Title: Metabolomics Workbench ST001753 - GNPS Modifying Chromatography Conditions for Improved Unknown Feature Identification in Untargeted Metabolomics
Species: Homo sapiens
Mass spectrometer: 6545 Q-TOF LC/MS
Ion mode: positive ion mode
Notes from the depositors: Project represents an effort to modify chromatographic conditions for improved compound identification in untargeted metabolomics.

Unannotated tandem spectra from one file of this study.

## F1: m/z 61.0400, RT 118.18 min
61.0405;0.142 / 45.0575;0.213 / 44.0749;0.016 / 44.0510;0.244 / 44.0141;1.000

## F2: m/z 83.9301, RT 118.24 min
67.9348;0.445 / 56.0491;0.398 / 55.9452;0.299 / 55.0539;0.330 / 51.9409;0.715 / 42.0408;0.311 / 42.0340;0.482 / 41.0390;1.000

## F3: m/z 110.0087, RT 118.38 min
72.0774;0.335 / 69.0051;0.037 / 68.9826;1.000 / 66.0171;0.585 / 56.0740;0.059 / 56.0493;0.989 / 55.0554;0.082

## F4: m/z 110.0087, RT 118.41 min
83.0570;0.028 / 83.0254;0.713 / 68.9822;1.000 / 68.0230;0.082 / 67.0417;0.339 / 66.0189;0.572 / 41.0390;0.562

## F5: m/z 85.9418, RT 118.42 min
58.0869;0.061 / 58.0656;1.000 / 57.9368;0.996 / 56.9422;0.243 / 56.0494;0.241 / 44.0678;0.041 / 44.0412;0.684 / 43.0409;0.173 / 41.0602;0.027 / 41.0396;0.748 / 40.9708;0.233

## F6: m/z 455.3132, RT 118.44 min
455.3118;1.000 / 423.3086;0.047 / 409.7869;0.167 / 387.9761;0.072 / 380.7888;0.113 / 364.7865;0.116 / 363.7946;0.111 / 349.0020;0.043 / 347.1613;0.102 / 336.7935;0.096 / 333.1592;0.065 / 329.1704;0.159 / 319.8975;0.064 / 318.7838;0.082 / 309.1497;0.045 / 274.7858;0.078 / 221.0164;0.084 / 205.0786;0.048 / 188.0341;0.053 / 90.9749;0.115 / 64.9767;0.182 / 46.0645;0.042

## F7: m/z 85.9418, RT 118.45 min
69.0713;0.360 / 57.9349;1.000 / 56.0500;0.383 / 44.0137;0.331 / 43.0677;0.068 / 43.0416;0.979

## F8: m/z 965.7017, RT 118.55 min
965.7012;1.000 / 945.1539;0.013 / 916.7831;0.062 / 864.1461;0.014 / 863.6940;0.024 / 850.7824;0.047 / 840.7674;0.037 / 829.5345;0.038 / 688.1422;0.050 / 430.8954;0.013 / 337.2664;0.047 / 90.0954;0.007 / 62.0901;0.008 / 62.0628;0.117

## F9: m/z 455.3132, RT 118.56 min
455.3112;1.000 / 423.1428;0.016 / 410.7761;0.048 / 409.2531;0.021 / 398.1640;0.029 / 381.7589;0.031 / 376.0593;0.039 / 364.7929;0.062 / 339.1695;0.019 / 332.9315;0.033 / 321.1994;0.093 / 320.7946;0.124 / 319.7908;0.080 / 318.7896;0.054 / 315.1480;0.043 / 298.8147;0.039 / 289.7842;0.033 / 275.8028;0.047 / 265.9974;0.074 / 171.0037;0.025 / 169.0860;0.074 / 64.9745;0.031

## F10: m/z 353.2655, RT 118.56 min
353.2648;0.593 / 321.2264;0.268 / 308.2707;0.358 / 277.1388;0.444 / 217.8014;0.273 / 193.1417;0.130 / 193.1157;0.547 / 158.9522;0.395 / 153.9653;0.214 / 108.1387;0.030 / 108.0819;1.000 / 101.9650;0.345 / 99.1142;0.253 / 90.9794;0.631 / 72.0827;0.601

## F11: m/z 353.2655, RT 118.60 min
353.2606;0.535 / 321.2078;0.236 / 308.1354;0.438 / 273.8803;0.109 / 232.8580;0.273 / 170.9945;0.335 / 149.0516;0.311 / 144.9871;0.456 / 137.1672;0.070 / 137.1340;1.000 / 90.9755;0.662 / 90.0888;0.066 / 80.9468;0.448 / 74.0967;0.437 / 72.0802;0.334 / 69.0707;0.339

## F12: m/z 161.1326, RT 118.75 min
146.0783;0.031 / 133.0991;0.024 / 128.9633;0.084 / 128.9439;0.082 / 118.1234;0.110 / 115.0777;0.013 / 114.9587;0.020 / 102.8740;0.026 / 100.9567;0.396 / 100.1111;0.305 / 97.9368;0.046 / 97.1053;0.021 / 91.0545;0.045 / 74.0963;0.044 / 72.0807;0.243 / 70.9592;0.020 / 59.9306;1.000 / 53.9391;0.046 / 52.9403;0.103 / 51.9401;0.085 / 45.0333;0.044 / 44.0500;0.323
